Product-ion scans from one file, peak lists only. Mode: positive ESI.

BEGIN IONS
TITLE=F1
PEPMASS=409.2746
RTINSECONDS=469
409.2746 999
81.0186 29
251.1815 29
237.1656 24
250.1779 21
105.0369 21
236.1619 19
END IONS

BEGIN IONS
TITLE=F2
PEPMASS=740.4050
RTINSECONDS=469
740.4052 999
423.0967 606
604.2797 159
468.1549 121
221.0424 34
END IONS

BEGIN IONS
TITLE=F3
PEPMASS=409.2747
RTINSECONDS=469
409.2748 999
251.1815 24
81.0186 24
105.0371 20
237.1656 20
END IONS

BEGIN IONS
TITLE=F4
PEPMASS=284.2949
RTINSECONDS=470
284.2949 999
END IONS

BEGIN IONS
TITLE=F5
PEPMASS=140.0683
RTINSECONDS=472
140.0683 999
80.9479 895
82.9449 387
END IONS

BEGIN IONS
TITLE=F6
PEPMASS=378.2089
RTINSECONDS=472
355.1929 999
337.1823 988
335.1667 208
378.2095 183
333.1510 81
353.1773 42
72.9371 31
END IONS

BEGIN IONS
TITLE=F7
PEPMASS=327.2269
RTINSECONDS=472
90.9767 999
283.2632 914
327.2270 649
265.2527 555
284.2665 188
266.2560 106
158.9642 82
END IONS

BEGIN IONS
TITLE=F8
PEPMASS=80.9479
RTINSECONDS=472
80.9479 999
END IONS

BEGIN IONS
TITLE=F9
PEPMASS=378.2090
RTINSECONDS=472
355.1931 999
337.1825 975
335.1668 209
378.2095 195
333.1512 75
353.1776 35
72.9371 30
END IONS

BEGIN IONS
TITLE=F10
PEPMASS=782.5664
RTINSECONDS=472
351.2505 999
378.2090 773
352.3393 694
283.2632 665
380.2092 476
327.2270 472
782.5665 461
265.2527 403
80.9479 259
780.5513 257
END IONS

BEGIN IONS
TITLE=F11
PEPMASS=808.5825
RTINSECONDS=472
351.2505 999
378.2090 773
352.3393 694
283.2632 665
380.2092 476
327.2270 472
782.5665 461
265.2527 403
808.5825 351
213.9830 259
END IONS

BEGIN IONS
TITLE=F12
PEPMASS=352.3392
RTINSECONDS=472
352.3393 999
327.2270 680
265.2527 581
80.9479 373
82.9449 159
328.2304 126
266.2560 111
158.9642 86
END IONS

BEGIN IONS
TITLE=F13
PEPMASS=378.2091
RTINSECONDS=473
337.1826 999
355.1932 977
335.1670 223
378.2100 197
333.1514 79
353.1777 41
END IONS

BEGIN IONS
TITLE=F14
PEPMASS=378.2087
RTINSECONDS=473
351.2504 999
378.2087 946
90.9767 732
283.2631 665
265.2526 393
327.2268 327
80.9479 265
352.2538 211
140.0682 158
284.2663 129
END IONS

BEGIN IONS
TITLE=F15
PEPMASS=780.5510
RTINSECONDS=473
378.2087 999
352.3391 747
283.2631 703
380.2090 549
265.2526 416
780.5511 394
379.2119 233
382.2043 198
353.3423 183
140.0682 167
END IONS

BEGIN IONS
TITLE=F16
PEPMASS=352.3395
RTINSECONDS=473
329.3236 999
352.3396 798
93.0368 389
91.0575 287
75.0262 241
77.0418 185
73.0469 163
59.0314 154
105.0732 113
61.0107 94
END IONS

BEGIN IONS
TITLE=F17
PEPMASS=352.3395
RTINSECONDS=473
329.3237 999
352.3396 760
93.0368 396
91.0575 324
75.0262 265
77.0418 194
59.0314 166
73.0469 157
105.0732 131
61.0106 102
END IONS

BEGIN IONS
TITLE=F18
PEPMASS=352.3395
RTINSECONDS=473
329.3235 999
352.3396 784
93.0368 392
91.0575 296
75.0262 239
77.0418 190
73.0469 161
59.0308 149
105.0731 127
61.0100 98
END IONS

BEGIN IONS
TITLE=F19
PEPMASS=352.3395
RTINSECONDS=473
329.3236 999
352.3394 780
93.0368 388
91.0575 293
75.0262 252
77.0418 186
73.0469 156
59.0314 145
105.0732 129
END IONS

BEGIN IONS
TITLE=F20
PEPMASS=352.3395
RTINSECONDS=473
329.3237 999
352.3397 777
93.0368 350
91.0575 269
75.0262 227
77.0418 168
73.0469 148
59.0315 139
END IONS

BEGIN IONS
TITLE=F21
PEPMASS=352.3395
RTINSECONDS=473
329.3236 999
352.3397 758
93.0368 368
91.0575 278
75.0261 241
77.0418 184
73.0469 154
59.0314 134
105.0731 121
END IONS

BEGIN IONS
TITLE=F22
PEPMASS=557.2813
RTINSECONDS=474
557.2813 999
421.1559 559
END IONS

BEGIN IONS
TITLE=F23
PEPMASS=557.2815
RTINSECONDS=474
421.1561 999
147.0806 807
403.1459 762
END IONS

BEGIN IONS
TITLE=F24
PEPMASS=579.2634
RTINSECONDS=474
399.1483 999
579.2632 620
443.1383 68
425.1272 40
381.1380 24
END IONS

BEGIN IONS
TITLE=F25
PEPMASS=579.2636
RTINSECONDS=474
399.1485 999
579.2636 596
443.1385 63
425.1273 28
381.1387 21
END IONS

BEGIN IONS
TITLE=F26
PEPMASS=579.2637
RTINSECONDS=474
579.2639 999
557.2818 160
421.1563 88
558.2853 55
END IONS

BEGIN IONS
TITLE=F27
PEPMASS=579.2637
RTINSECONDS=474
399.1485 999
579.2635 631
443.1384 67
425.1271 26
381.1382 18
END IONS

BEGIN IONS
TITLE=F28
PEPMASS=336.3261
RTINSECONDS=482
336.3261 999
END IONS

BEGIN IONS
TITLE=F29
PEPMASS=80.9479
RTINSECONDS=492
80.9479 999
END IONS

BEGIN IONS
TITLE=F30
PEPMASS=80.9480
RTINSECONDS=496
80.9479 999
81.0700 743
END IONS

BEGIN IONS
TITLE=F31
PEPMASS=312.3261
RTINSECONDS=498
312.3262 999
END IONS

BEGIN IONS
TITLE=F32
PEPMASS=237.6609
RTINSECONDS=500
108.9583 999
90.9478 839
69.0700 774
217.1476 547
83.0856 450
END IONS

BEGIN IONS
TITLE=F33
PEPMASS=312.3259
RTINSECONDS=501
312.3263 999
312.3627 121
END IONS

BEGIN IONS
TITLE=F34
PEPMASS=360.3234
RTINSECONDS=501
360.3234 999
END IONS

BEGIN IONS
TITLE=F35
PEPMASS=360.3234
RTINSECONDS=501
360.3238 999
END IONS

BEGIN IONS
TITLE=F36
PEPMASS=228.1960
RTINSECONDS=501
228.1960 999
END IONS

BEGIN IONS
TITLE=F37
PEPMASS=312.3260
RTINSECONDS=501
312.3263 999
74.0965 79
END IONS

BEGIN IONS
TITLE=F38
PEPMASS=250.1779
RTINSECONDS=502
250.1779 999
228.1960 385
END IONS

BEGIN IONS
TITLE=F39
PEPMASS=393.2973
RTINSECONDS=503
393.2974 999
END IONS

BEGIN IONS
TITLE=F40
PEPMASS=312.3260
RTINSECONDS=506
312.3260 999
312.3596 40
END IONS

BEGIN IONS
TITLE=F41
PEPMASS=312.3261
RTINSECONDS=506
312.3263 999
312.3622 90
END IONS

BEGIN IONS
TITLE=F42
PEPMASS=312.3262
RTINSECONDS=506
312.3263 999
312.3603 49
END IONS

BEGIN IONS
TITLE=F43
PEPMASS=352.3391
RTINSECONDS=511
329.3233 999
352.3393 754
93.0367 414
91.0574 303
75.0261 250
77.0417 182
73.0468 168
59.0314 156
105.0731 123
61.0106 105
END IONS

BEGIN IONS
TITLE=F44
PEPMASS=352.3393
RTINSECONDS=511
329.3233 999
352.3392 767
93.0367 449
91.0574 326
75.0261 290
77.0418 210
73.0468 191
59.0314 188
105.0730 134
61.0106 114
END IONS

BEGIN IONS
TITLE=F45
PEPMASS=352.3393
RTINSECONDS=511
329.3233 999
352.3393 759
93.0367 417
91.0574 301
75.0261 265
77.0418 210
73.0468 183
59.0314 164
105.0731 129
61.0106 113
END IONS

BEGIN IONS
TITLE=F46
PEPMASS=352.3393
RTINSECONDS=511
329.3233 999
352.3393 736
93.0367 410
91.0574 313
75.0261 276
77.0417 215
73.0468 175
59.0314 158
105.0730 127
61.0106 110
END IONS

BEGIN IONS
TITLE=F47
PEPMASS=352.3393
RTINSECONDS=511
329.3234 999
352.3394 781
93.0367 404
91.0574 286
75.0261 256
77.0418 199
73.0469 156
59.0314 155
105.0731 124
61.0106 108
END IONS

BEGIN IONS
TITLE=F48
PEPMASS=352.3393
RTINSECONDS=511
329.3233 999
352.3384 686
93.0367 433
91.0574 306
75.0261 278
77.0417 220
73.0468 182
59.0314 176
105.0731 143
61.0106 109
END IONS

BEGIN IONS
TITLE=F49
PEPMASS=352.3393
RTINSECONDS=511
329.3234 999
352.3394 724
93.0367 414
91.0574 304
75.0261 263
77.0418 201
73.0469 167
59.0314 156
105.0731 131
61.0107 106
END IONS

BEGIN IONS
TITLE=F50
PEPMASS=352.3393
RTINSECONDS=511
329.3233 999
352.3393 748
93.0367 405
91.0574 304
75.0261 286
77.0417 227
73.0468 180
59.0314 165
105.0730 118
61.0106 116
END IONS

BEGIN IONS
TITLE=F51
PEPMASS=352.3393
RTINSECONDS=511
329.3234 999
352.3393 795
93.0367 406
91.0574 296
75.0261 264
77.0418 208
73.0469 160
59.0314 156
105.0731 125
61.0106 101
END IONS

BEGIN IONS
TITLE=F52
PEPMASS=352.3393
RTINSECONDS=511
329.3232 999
352.3393 815
93.0367 390
91.0574 306
75.0261 272
77.0417 186
59.0314 158
73.0468 155
END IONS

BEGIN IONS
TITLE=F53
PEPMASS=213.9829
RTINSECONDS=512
213.9829 999
174.9534 494
END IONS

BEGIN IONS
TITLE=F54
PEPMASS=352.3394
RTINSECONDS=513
329.3236 999
352.3389 760
93.0368 403
91.0575 294
75.0262 263
77.0418 200
73.0469 176
59.0314 174
105.0731 114
61.0107 101
END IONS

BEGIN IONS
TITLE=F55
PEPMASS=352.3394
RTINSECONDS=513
329.3235 999
352.3394 796
93.0367 417
91.0574 317
75.0261 272
77.0418 210
73.0469 185
59.0314 174
105.0731 131
61.0106 109
END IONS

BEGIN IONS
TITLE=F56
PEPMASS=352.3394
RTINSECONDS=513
329.3235 999
352.3396 760
93.0368 371
91.0575 276
75.0262 253
77.0418 199
73.0469 155
59.0314 146
105.0731 112
61.0106 90
END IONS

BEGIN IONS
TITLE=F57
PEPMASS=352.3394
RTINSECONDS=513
329.3238 999
352.3397 806
93.0368 376
91.0575 286
75.0262 274
77.0418 198
73.0469 165
59.0315 161
105.0731 128
61.0107 102
END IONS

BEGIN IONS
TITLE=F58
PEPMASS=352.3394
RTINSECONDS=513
329.3236 999
352.3396 736
93.0368 417
91.0575 305
75.0262 267
77.0418 191
73.0469 173
59.0314 169
105.0732 131
61.0107 107
END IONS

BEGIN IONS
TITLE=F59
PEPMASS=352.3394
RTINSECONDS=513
329.3234 999
352.3394 753
93.0367 376
91.0574 294
75.0261 247
77.0418 187
73.0468 156
59.0314 137
105.0731 111
61.0106 89
END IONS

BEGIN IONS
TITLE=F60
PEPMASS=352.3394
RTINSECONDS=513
329.3235 999
352.3394 765
93.0367 433
91.0574 312
75.0262 282
77.0418 235
59.0314 170
73.0469 163
105.0731 137
61.0106 115
END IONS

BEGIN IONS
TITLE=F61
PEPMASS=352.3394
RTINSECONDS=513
329.3236 999
352.3395 720
93.0368 451
91.0575 308
75.0262 261
77.0418 197
59.0314 167
73.0469 155
105.0732 129
END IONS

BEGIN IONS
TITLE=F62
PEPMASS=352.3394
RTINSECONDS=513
329.3235 999
352.3391 719
93.0368 395
91.0575 309
75.0262 257
77.0418 201
73.0469 155
59.0314 148
105.0731 122
61.0106 106
END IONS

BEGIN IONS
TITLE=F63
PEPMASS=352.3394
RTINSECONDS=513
329.3234 999
352.3394 795
93.0367 403
91.0574 298
75.0261 248
77.0417 197
73.0468 158
59.0314 156
END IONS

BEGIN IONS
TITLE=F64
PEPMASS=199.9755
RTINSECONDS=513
199.9756 999
END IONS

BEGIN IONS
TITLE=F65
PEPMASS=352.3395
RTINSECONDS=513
329.3235 999
352.3393 738
93.0368 419
91.0575 310
75.0262 282
77.0418 211
73.0469 175
59.0314 168
105.0731 128
61.0107 110
END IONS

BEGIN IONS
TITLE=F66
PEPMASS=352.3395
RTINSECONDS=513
329.3237 999
352.3391 758
93.0368 418
91.0575 290
75.0262 261
77.0418 203
59.0314 168
73.0469 167
105.0731 119
61.0107 105
END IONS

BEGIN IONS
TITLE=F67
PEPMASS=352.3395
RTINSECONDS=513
329.3236 999
352.3398 732
93.0368 412
91.0575 289
75.0262 269
77.0418 215
73.0469 160
59.0314 154
105.0732 120
61.0107 106
END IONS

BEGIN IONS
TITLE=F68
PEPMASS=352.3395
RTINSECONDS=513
329.3237 999
352.3396 755
93.0368 433
91.0575 327
75.0262 291
77.0418 219
59.0315 174
73.0469 170
105.0732 139
61.0107 120
END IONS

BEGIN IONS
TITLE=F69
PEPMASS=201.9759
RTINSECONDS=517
178.9600 999
114.9564 803
132.9670 514
END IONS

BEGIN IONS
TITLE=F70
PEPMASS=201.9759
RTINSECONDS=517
178.9599 999
114.9564 791
132.9670 505
END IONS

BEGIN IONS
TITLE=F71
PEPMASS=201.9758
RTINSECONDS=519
178.9599 999
114.9564 748
132.9670 484
196.9706 158
END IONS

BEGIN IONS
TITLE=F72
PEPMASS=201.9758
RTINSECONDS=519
178.9598 999
114.9563 779
132.9669 492
END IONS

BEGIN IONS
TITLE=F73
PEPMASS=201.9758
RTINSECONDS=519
178.9599 999
114.9563 737
132.9670 545
END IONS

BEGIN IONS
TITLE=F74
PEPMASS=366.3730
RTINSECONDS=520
366.3730 999
END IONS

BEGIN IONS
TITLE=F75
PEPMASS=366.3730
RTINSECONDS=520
366.3727 999
284.2950 285
END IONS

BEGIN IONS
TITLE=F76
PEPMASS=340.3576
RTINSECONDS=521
340.3576 999
END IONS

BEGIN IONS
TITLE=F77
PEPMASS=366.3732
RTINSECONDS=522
366.3733 999
284.2950 398
END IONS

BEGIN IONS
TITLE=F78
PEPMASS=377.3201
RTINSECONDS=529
377.3203 999
69.0700 333
END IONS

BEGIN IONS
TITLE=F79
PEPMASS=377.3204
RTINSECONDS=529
377.3206 999
69.0700 257
END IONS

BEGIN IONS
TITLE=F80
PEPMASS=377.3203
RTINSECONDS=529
377.3207 999
69.0700 288
END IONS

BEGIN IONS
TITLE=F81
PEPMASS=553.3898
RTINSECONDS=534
553.3896 999
END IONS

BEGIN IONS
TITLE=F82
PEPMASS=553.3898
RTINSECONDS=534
553.3900 999
313.1807 348
END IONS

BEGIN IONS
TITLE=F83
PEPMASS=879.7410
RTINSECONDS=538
879.7414 999
597.4852 34
END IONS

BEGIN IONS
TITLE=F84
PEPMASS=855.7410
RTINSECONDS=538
855.7413 999
599.5008 40
71.0856 20
81.0699 17
85.1012 15
67.0543 14
69.0700 14
83.0856 13
577.5178 12
571.4692 10
END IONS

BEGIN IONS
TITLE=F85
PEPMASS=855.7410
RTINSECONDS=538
855.7413 999
599.5012 37
71.0856 21
81.0698 19
69.0700 16
83.0855 15
67.0543 14
85.1012 13
END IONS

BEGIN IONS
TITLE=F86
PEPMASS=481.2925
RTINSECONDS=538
481.2924 999
355.2242 309
END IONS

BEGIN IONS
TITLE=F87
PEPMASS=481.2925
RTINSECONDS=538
481.2924 999
355.2241 302
END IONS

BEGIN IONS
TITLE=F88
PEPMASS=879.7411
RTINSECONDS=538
879.7417 999
597.4852 33
END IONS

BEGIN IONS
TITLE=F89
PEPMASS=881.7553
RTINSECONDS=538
881.7553 999
879.7411 976
END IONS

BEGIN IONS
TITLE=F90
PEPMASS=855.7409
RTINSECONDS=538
855.7409 999
END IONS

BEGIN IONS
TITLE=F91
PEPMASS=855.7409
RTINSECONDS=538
855.7420 999
599.5014 39
71.0857 21
81.0699 17
69.0700 15
83.0856 15
85.1013 14
67.0544 13
577.5192 12
109.1013 11
END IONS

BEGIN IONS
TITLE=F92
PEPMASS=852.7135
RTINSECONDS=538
852.7141 999
598.4890 11
END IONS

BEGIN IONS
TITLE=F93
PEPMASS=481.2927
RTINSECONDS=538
481.2927 999
355.2244 315
END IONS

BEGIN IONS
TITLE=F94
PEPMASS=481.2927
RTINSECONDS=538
481.2927 999
355.2245 276
END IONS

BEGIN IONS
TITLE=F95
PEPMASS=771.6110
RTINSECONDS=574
771.6112 999
END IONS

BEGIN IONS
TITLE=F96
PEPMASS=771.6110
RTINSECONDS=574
771.6119 999
END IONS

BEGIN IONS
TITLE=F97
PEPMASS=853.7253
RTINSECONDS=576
853.7272 999
599.5021 8
END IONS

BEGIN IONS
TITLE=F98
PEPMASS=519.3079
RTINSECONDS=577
519.3081 999
519.4369 233
END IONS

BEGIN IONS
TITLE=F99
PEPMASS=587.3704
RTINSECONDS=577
587.3671 999
587.4635 919
END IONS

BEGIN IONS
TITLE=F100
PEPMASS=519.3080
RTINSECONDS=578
519.3082 999
519.4349 96
END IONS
